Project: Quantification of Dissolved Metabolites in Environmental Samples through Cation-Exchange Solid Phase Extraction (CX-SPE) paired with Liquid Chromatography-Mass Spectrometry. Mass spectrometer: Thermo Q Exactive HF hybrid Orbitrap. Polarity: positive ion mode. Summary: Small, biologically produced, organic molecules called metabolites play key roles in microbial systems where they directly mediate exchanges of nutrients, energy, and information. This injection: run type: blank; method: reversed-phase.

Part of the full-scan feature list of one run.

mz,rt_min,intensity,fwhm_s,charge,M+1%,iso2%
158.154,6.36,1.2e5,4,-,-,-
261.218,6.36,7.8e4,2,-,-,-
193.086,6.36,6.4e4,4,-,-,-
170.154,6.36,6.2e4,3,-,-,-
345.228,6.37,3.8e5,3,1,20,-
180.138,6.37,3.5e5,5,1,12,-
195.084,6.37,1.7e5,4,-,-,-
296.142,6.37,1.6e5,2,1,19,-
195.042,6.37,9.4e4,3,-,-,-
292.134,6.38,7.2e4,3,-,-,-
157.122,6.38,6.0e4,5,-,-,-
199.988,6.39,3.4e5,4,-,-,-
200.074,6.39,1.8e5,3,-,-,-
181.054,6.39,1.6e5,3,-,-,-
204.139,6.39,7.3e4,4,-,-,-
195.138,6.39,6.7e4,12,-,-,-
192.976,6.39,1.8e5,268,-,-,-
188.564,6.40,4.4e5,5,-,-,-
147.081,6.40,7.7e4,6,-,-,-
255.159,6.40,2.5e5,3,1,18,-
169.086,6.41,7.9e4,10,-,-,-
356.132,6.42,2.2e5,3,1,22,-
177.091,6.42,2.1e5,4,-,-,-
244.170,6.42,6.8e4,5,-,-,-
205.086,6.43,2.3e5,4,-,-,-
202.180,6.43,6.7e4,3,-,-,-
188.563,6.43,4.4e5,2,-,-,-
202.217,6.43,3.1e5,4,1,12,-
171.035,6.43,2.7e5,210,-,-,-
124.041,6.43,1.4e5,219,-,-,-
222.526,6.43,1.2e5,3,-,-,-
217.089,6.44,1.4e5,2,-,-,-
153.033,6.44,1.1e5,250,-,-,-
113.036,6.44,1.0e5,5,-,-,-
278.910,6.44,9.1e4,87,-,-,-
183.560,6.44,6.1e4,2,-,-,-
199.988,6.45,3.9e5,10,-,-,-
225.196,6.45,3.3e5,4,1,17,-
111.541,6.45,2.7e5,12,-,-,-
247.178,6.45,2.5e5,3,1,16,-
137.988,6.45,1.3e5,13,-,-,-
309.149,6.45,1.2e5,4,-,-,-
233.132,6.45,1.0e5,2,-,-,-
244.133,6.45,9.7e4,4,-,-,-
178.991,6.45,8.6e4,206,-,-,-
158.986,6.45,7.8e4,95,-,-,-
193.974,6.45,6.3e4,115,-,-,-
183.936,6.45,6.0e4,3,-,-,-
206.152,6.45,4.2e5,3,1,16,-
167.549,6.45,1.6e5,6,-,-,-
193.615,6.45,1.6e5,3,-,-,-
158.981,6.45,1.2e5,166,-,-,-
183.521,6.45,1.1e5,4,-,-,-
184.821,6.45,1.0e5,3,-,-,-
302.139,6.45,7.0e4,4,-,-,-
240.069,6.45,6.4e4,42,-,-,-
110.522,6.46,4.2e5,221,-,-,-
125.038,6.46,1.7e5,227,-,-,-
156.991,6.46,1.6e5,2,-,-,-
101.985,6.46,1.6e5,248,-,-,-
130.159,6.46,6.0e4,13,-,-,-
167.999,6.47,1.1e5,153,-,-,-
152.036,6.47,1.0e5,265,-,-,-
152.995,6.47,2.2e5,237,-,-,-
222.524,6.47,1.1e5,5,-,-,-
111.021,6.48,4.0e5,3,-,-,-
185.024,6.48,2.2e5,253,-,-,-
169.068,6.48,6.8e4,5,-,-,-
226.086,6.48,1.1e5,2,-,-,-
194.975,6.49,1.4e5,244,-,-,-
171.138,6.50,9.0e4,3,-,-,-
234.170,6.50,6.1e4,3,-,-,-
190.979,6.50,3.2e5,267,-,-,-
251.070,6.50,1.4e5,3,-,-,-
153.127,6.50,1.1e5,3,-,-,-
135.117,6.50,7.6e4,6,-,-,-
356.186,6.51,2.1e5,10,1,24,-
142.034,6.51,1.4e5,108,-,-,-
151.076,6.51,1.1e5,6,-,-,-
254.081,6.51,1.4e5,3,-,-,-
345.228,6.51,1.3e5,3,-,-,-
114.039,6.51,7.6e4,84,-,-,-
182.033,6.51,7.1e4,119,-,-,-
232.097,6.52,3.7e5,3,1,14,-
201.131,6.52,8.1e4,97,-,-,-
216.565,6.52,7.5e4,3,-,-,-
271.097,6.53,3.5e5,3,1,17,-
217.089,6.53,1.4e5,4,-,-,-
161.096,6.53,8.8e4,8,-,-,-
207.102,6.53,7.3e4,3,-,-,-
111.021,6.53,3.9e5,19,-,-,-
253.086,6.53,2.7e5,3,1,22,-
165.091,6.53,1.6e5,3,-,-,-
110.521,6.54,1.1e5,191,-,-,-
169.122,6.54,7.2e4,10,-,-,-
190.123,6.55,5.9e4,7,-,-,-
211.076,6.56,2.2e5,3,1,15,-
273.058,6.56,1.8e5,3,-,-,-
254.118,6.56,9.2e4,3,-,-,-
300.196,6.57,9.0e4,4,-,-,-
216.139,6.57,6.1e4,4,-,-,-
209.100,6.58,1.4e5,5,-,-,-
438.083,6.58,1.1e5,12,1,31,-
188.564,6.59,3.9e5,2,-,-,-
244.134,6.59,8.4e4,6,-,-,-
204.102,6.59,8.1e4,3,-,-,-
202.144,6.59,7.5e4,5,-,-,-
227.107,6.61,2.8e5,3,1,18,-
272.165,6.61,1.1e5,3,-,-,-
288.939,6.61,6.4e4,120,-,-,-
159.081,6.62,3.3e5,4,1,13,-
197.154,6.62,5.8e4,4,-,-,-
230.085,6.63,1.3e5,4,-,-,-
183.989,6.63,7.3e4,4,-,-,-
196.059,6.63,6.2e4,3,-,-,-
382.057,6.63,6.1e4,13,-,-,-
175.076,6.64,1.6e5,8,-,-,-
193.068,6.65,2.7e5,3,1,13,-
199.988,6.65,3.4e5,67,-,-,-
173.165,6.66,3.7e5,3,1,10,-
430.132,6.66,1.0e5,3,-,-,-
193.086,6.66,7.0e4,4,-,-,-
247.133,6.66,6.1e4,4,-,-,-
180.138,6.67,3.0e5,6,1,12,-
395.095,6.67,1.6e5,3,1,24,-
271.060,6.67,1.4e5,3,-,-,-
216.547,6.67,1.3e5,3,2,32,-
253.050,6.68,1.7e5,3,1,17,-
245.118,6.68,9.9e4,4,-,-,-
176.107,6.68,2.7e5,5,1,11,-
178.123,6.68,1.3e5,5,-,-,-
202.180,6.68,8.0e4,3,-,-,-
228.073,6.68,7.4e4,2,-,-,-
209.100,6.69,3.0e5,5,1,15,-
205.086,6.69,2.3e5,3,-,-,-
253.086,6.69,2.0e5,3,-,-,-
223.097,6.69,7.3e4,4,-,-,-
254.081,6.71,6.4e4,3,-,-,-
158.154,6.71,2.4e5,5,-,-,-
195.533,6.71,2.0e5,3,2,25,-
274.090,6.71,1.6e5,4,-,-,-
282.131,6.71,1.0e5,63,-,-,-
133.065,6.71,5.8e4,6,-,-,-
234.113,6.72,1.5e5,3,-,-,-
280.097,6.72,1.3e5,3,1,20,-
210.205,6.72,1.0e5,58,-,-,-
183.989,6.72,7.2e4,6,-,-,-
317.081,6.72,6.0e4,5,-,-,-
271.076,6.73,2.4e5,5,-,-,-
163.112,6.74,3.8e5,8,1,12,-
273.089,6.74,1.5e5,3,-,-,-
231.102,6.74,1.4e5,3,-,-,-
210.185,6.74,1.3e5,7,-,-,-
312.102,6.74,1.1e5,4,-,-,-
222.527,6.74,6.5e4,10,-,-,-
153.128,6.75,9.3e4,4,-,-,-
217.089,6.75,1.6e5,17,-,-,-
171.138,6.75,9.5e4,3,-,-,-
222.091,6.76,1.2e5,3,-,-,-
180.102,6.77,6.6e4,4,-,-,-
192.138,6.78,8.7e4,6,-,-,-
200.107,6.79,2.0e5,3,1,12,-
188.071,6.79,1.4e5,4,-,-,-
219.138,6.79,1.3e5,4,-,-,-
235.097,6.79,1.2e5,4,-,-,-
305.207,6.80,1.1e5,82,-,-,-
220.097,6.80,6.7e4,3,-,-,-
259.079,6.81,8.0e4,3,-,-,-
187.127,6.81,2.8e5,101,-,-,-
221.081,6.81,8.8e4,4,-,-,-
270.116,6.82,1.1e5,3,-,-,-
253.090,6.82,1.1e5,3,-,-,-
190.123,6.82,1.0e5,8,-,-,-
298.148,6.82,1.0e5,3,-,-,-
254.175,6.82,8.1e4,3,-,-,-
299.233,6.82,6.9e4,3,-,-,-
260.128,6.82,7.1e4,5,-,-,-
111.537,6.83,8.0e4,82,-,-,-
243.102,6.83,7.1e4,4,-,-,-
189.091,6.85,2.7e5,3,1,14,-
207.102,6.85,5.8e4,6,-,-,-
199.030,6.86,3.8e5,208,-,-,-
135.096,6.86,8.8e4,2,-,-,-
217.089,6.87,1.3e5,2,-,-,-
134.090,6.87,2.8e5,2,-,-,-
253.144,6.87,8.8e4,3,-,-,-
394.202,6.87,8.6e4,9,1,43,-
135.097,6.88,1.7e5,2,-,-,-
195.118,6.88,1.2e5,3,-,-,-
273.089,6.88,1.0e5,3,-,-,-
134.090,6.89,3.6e5,2,-,-,-
302.186,6.89,1.0e5,3,-,-,-
211.596,6.89,9.3e4,3,-,-,-
110.519,6.89,7.7e4,57,-,-,-
133.084,6.89,2.0e5,3,-,-,-
301.179,6.89,1.5e5,3,-,-,-
226.200,6.89,6.8e4,8,-,-,-
191.107,6.90,1.6e5,4,-,-,-
196.059,6.90,8.4e4,4,-,-,-
250.609,6.90,7.6e4,2,2,50,-
